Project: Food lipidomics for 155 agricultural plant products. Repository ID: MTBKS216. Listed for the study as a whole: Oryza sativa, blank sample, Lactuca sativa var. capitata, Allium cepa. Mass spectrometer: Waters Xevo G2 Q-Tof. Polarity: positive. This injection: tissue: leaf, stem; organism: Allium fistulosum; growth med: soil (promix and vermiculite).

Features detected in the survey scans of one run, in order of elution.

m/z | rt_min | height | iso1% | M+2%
203.0530 | 0.23 | 8.1e3 | - | -
219.0271 | 0.24 | 6.1e3 | 8 | -
348.9794 | 0.25 | 3.1e3 | - | -
156.0433 | 0.26 | 2.9e3 | - | -
382.1032 | 0.26 | 2.5e3 | - | -
352.0939 | 0.26 | 2.2e3 | - | -
538.9940 | 0.27 | 9.8e3 | - | -
534.9994 | 0.27 | 6.6e3 | - | -
118.0874 | 0.27 | 4.2e3 | - | -
127.0396 | 0.27 | 2.7e3 | - | -
321.9568 | 0.27 | 2.3e3 | - | -
304.9743 | 0.27 | 2.2e3 | 26 | -
540.0059 | 0.27 | 2.2e3 | - | -
553.0061 | 0.27 | 2.1e3 | - | -
374.9960 | 0.28 | 1.4e4 | 16 | -
394.9863 | 0.28 | 8.7e3 | 14 | 31
537.0131 | 0.28 | 6.8e3 | 20 | -
409.1594 | 0.28 | 3.8e3 | - | -
390.9888 | 0.28 | 3.7e3 | - | -
145.0502 | 0.28 | 3.1e3 | - | -
306.9886 | 0.28 | 3.1e3 | - | -
216.9757 | 0.28 | 3.0e3 | - | -
180.0879 | 0.28 | 2.6e3 | - | -
288.9796 | 0.28 | 2.3e3 | - | -
425.1545 | 0.28 | 2.3e3 | - | -
554.9870 | 0.28 | 1.8e3 | - | -
557.0000 | 0.28 | 1.8e3 | - | -
411.0205 | 0.29 | 5.2e3 | - | -
210.9927 | 0.29 | 3.0e3 | - | -
344.1477 | 0.29 | 2.2e3 | 25 | -
115.0772 | 0.29 | 1.9e3 | - | -
209.1529 | 0.29 | 1.9e3 | - | -
501.0366 | 0.31 | 1.5e4 | 25 | -
519.0380 | 0.31 | 3.1e3 | - | -
313.0590 | 0.31 | 2.9e3 | - | -
497.0397 | 0.31 | 2.8e3 | - | -
377.0126 | 0.31 | 2.5e3 | - | -
133.0150 | 0.31 | 2.1e3 | - | -
503.0471 | 0.33 | 1.6e4 | 21 | 23
357.0302 | 0.33 | 1.4e4 | - | -
